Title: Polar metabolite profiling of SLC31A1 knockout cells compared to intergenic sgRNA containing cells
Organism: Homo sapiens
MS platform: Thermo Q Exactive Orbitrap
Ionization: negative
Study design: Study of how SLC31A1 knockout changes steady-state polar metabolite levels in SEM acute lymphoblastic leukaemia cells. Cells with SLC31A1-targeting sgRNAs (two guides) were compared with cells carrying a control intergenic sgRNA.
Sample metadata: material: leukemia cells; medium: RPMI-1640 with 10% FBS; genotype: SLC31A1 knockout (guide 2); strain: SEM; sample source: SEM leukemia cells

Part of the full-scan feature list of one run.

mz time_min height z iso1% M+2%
396.181 6.57 1.3e5 - - -
111.009 6.59 6.3e5 - - -
576.917 6.59 1.9e5 - - -
182.995 6.59 1.8e5 - - -
761.973 6.59 1.2e5 - - -
395.030 6.61 1.5e5 - - -
338.958 6.61 1.2e5 - - -
98.025 6.61 1.0e5 - - -
432.920 6.63 2.0e5 - - -
461.903 6.63 1.4e5 - - -
103.999 6.65 1.3e5 - - -
856.888 6.65 1.2e5 - - -
106.996 6.67 7.4e5 - - -
417.950 6.67 2.1e5 - - -
139.051 6.67 2.0e5 - - -
154.947 6.67 9.4e4 - - -
129.019 6.69 5.1e5 - - -
157.062 6.69 2.2e5 - - -
88.107 6.69 1.2e5 - - -
418.943 6.69 1.1e5 - - -
850.879 6.69 1.1e5 - - -
270.101 6.70 2.7e5 - - -
166.014 6.70 1.4e5 - - -
372.958 6.72 2.7e5 - - -
159.015 6.72 1.1e5 - - -
456.940 6.74 1.5e5 - - -
148.994 6.76 1.2e6 1 9 -
568.982 6.76 6.2e5 - - -
227.201 6.76 1.1e5 - - -
396.177 6.76 1.0e5 - - -
154.963 6.78 2.9e5 - - -
214.985 6.78 1.6e5 - - -
258.921 6.78 1.3e5 - - -
618.957 6.78 1.1e5 - - -
184.961 6.78 9.4e4 - - -
172.958 6.80 1.8e5 - - -
129.092 6.80 1.7e5 - - -
197.915 6.80 9.4e4 - - -
171.139 6.82 2.9e5 - - -
217.083 6.82 2.4e5 - - -
173.012 6.82 2.2e5 - - -
569.986 6.82 2.0e5 - - -
344.976 6.84 1.4e5 - - -
201.025 6.84 1.4e5 - - -
149.997 6.84 1.3e5 - - -
286.919 6.86 1.1e6 - - -
386.972 6.86 5.1e5 - - -
775.959 6.86 1.8e5 - - -
143.071 6.86 1.4e5 - - -
117.019 6.88 6.6e5 - - -
288.917 6.88 6.0e5 - - -
157.123 6.88 4.9e5 - - -
245.971 6.88 3.2e5 - - -
277.943 6.88 2.9e5 - - -
134.049 6.88 2.8e5 - - -
229.958 6.88 2.4e5 - - -
169.098 6.88 1.8e5 - - -
277.009 6.88 1.3e5 - - -
85.999 6.88 1.1e5 - - -
163.025 6.90 1.5e6 - - -
782.950 6.90 1.3e6 1 32 20
377.073 6.90 1.1e6 1 15 -
122.007 6.90 8.1e5 - - -
539.006 6.90 5.8e5 - - -
91.249 6.90 5.4e5 - - -
368.982 6.90 4.7e5 - - -
108.003 6.90 3.8e5 - - -
115.040 6.90 3.5e5 - - -
83.014 6.90 3.1e5 - - -
152.035 6.90 3.0e5 - - -
161.046 6.90 2.6e5 - - -
427.958 6.90 2.3e5 - - -
442.968 6.90 1.7e5 - - -
728.995 6.90 1.3e5 - - -
84.554 6.90 1.2e5 - - -
111.045 6.90 1.2e5 - - -
291.072 6.90 1.1e5 - - -
659.014 6.90 1.1e5 - - -
752.976 6.92 1.4e6 1 37 24
201.040 6.92 1.1e6 - - -
167.005 6.92 9.7e5 - - -
292.011 6.92 8.9e5 1 11 -
595.975 6.92 8.7e5 1 24 -
197.031 6.92 8.2e5 - - -
287.041 6.92 5.4e5 - - -
123.015 6.92 5.2e5 - - -
774.964 6.92 5.0e5 - - -
153.990 6.92 4.6e5 - - -
198.041 6.92 4.3e5 - - -
319.048 6.92 4.2e5 - - -
116.035 6.92 3.2e5 - - -
85.029 6.92 3.2e5 - - -
291.053 6.92 3.1e5 - - -
768.951 6.92 2.6e5 - - -
175.025 6.92 2.6e5 - - -
378.988 6.92 2.5e5 - - -
313.057 6.92 2.4e5 - - -
235.046 6.92 2.1e5 - - -
136.023 6.92 2.0e5 - - -
98.025 6.92 2.0e5 - - -
239.140 6.92 1.9e5 - - -
154.049 6.92 1.6e5 - - -
240.012 6.92 1.5e5 - - -
125.006 6.92 1.4e5 - - -
303.072 6.92 1.3e5 - - -
150.002 6.94 1.1e6 - - -
365.010 6.94 1.0e6 - - -
317.052 6.94 9.3e5 - - -
101.024 6.94 9.0e5 - - -
114.020 6.94 8.0e5 - - -
106.996 6.94 6.2e5 - - -
169.051 6.94 4.9e5 - - -
301.057 6.94 4.3e5 - - -
275.058 6.94 3.7e5 - - -
303.053 6.94 3.6e5 - - -
247.046 6.94 3.5e5 - - -
226.036 6.94 3.4e5 - - -
273.061 6.94 3.2e5 - - -
133.014 6.94 3.1e5 - - -
291.036 6.94 3.0e5 - - -
291.008 6.94 2.9e5 - - -
365.186 6.94 2.7e5 - - -
127.004 6.94 2.7e5 - - -
221.067 6.94 2.5e5 - - -
177.040 6.94 2.3e5 - - -
804.930 6.94 2.0e5 - - -
389.012 6.94 1.9e5 - - -
464.915 6.94 1.9e5 - - -
243.051 6.94 1.9e5 - - -
215.056 6.94 1.9e5 - - -
347.062 6.94 1.8e5 - - -
183.030 6.94 1.7e5 - - -
468.964 6.94 1.7e5 - - -
212.020 6.94 1.6e5 - - -
74.025 6.94 1.5e5 - - -
113.024 6.94 1.5e5 - - -
315.072 6.94 1.5e5 - - -
111.999 6.94 1.4e5 - - -
141.019 6.94 1.3e5 - - -
329.051 6.96 1.1e6 1 15 -
259.046 6.96 5.1e5 - - -
191.020 6.96 4.7e5 - - -
143.108 6.96 4.5e5 - - -
213.040 6.96 3.4e5 - - -
247.063 6.96 3.2e5 - - -
305.051 6.96 2.6e5 - - -
101.061 6.96 2.1e5 - - -
333.083 6.96 2.1e5 - - -
73.029 6.96 1.9e5 - - -
228.051 6.96 1.7e5 - - -
127.040 6.96 1.6e5 - - -
776.965 6.96 1.4e5 - - -
166.051 6.96 1.2e5 - - -
87.996 6.96 1.2e5 - - -
373.078 6.96 9.6e4 - - -
289.056 6.97 6.9e5 - - -
124.988 6.97 4.5e5 - - -
171.030 6.97 4.1e5 - - -
693.001 6.97 4.0e5 1 42 -
394.756 6.97 3.9e5 - - -
155.046 6.97 3.3e5 - - -
193.035 6.97 2.7e5 - - -
207.051 6.97 2.2e5 - - -
124.994 6.97 1.8e5 - - -
156.030 6.97 1.8e5 - - -
256.236 6.97 1.6e5 - - -
546.941 6.97 1.5e5 - - -
131.035 6.97 1.3e5 - - -
233.981 6.97 1.2e5 - - -
106.996 6.99 1.2e6 - - -
199.025 6.99 8.2e5 - - -
395.000 6.99 4.8e5 - - -
162.041 6.99 3.5e5 - - -
135.030 6.99 3.5e5 - - -
627.948 6.99 3.2e5 - - -
215.020 6.99 2.2e5 - - -
137.024 6.99 1.9e5 - - -
520.962 6.99 1.8e5 - - -
99.045 6.99 1.4e5 - - -
231.989 6.99 1.2e5 - - -
394.944 7.01 9.3e5 - - -
197.977 7.01 3.9e5 - - -
142.014 7.01 3.0e5 - - -
198.060 7.01 2.1e5 - - -
586.993 7.01 1.8e5 - - -
394.749 7.01 1.8e5 - - -
217.035 7.03 7.1e5 - - -
187.025 7.03 5.4e5 - - -
277.056 7.03 4.7e5 - - -
154.014 7.03 3.2e5 - - -
87.997 7.03 1.4e5 - - -
87.045 7.03 1.4e5 - - -
834.904 7.03 1.1e5 - - -
387.058 7.03 1.1e5 - - -
338.958 7.03 1.1e5 - - -
110.025 7.03 1.0e5 - - -
606.052 7.03 1.0e5 - - -
380.966 7.03 9.5e4 - - -
122.991 7.05 4.6e5 - - -
174.041 7.05 4.3e5 - - -
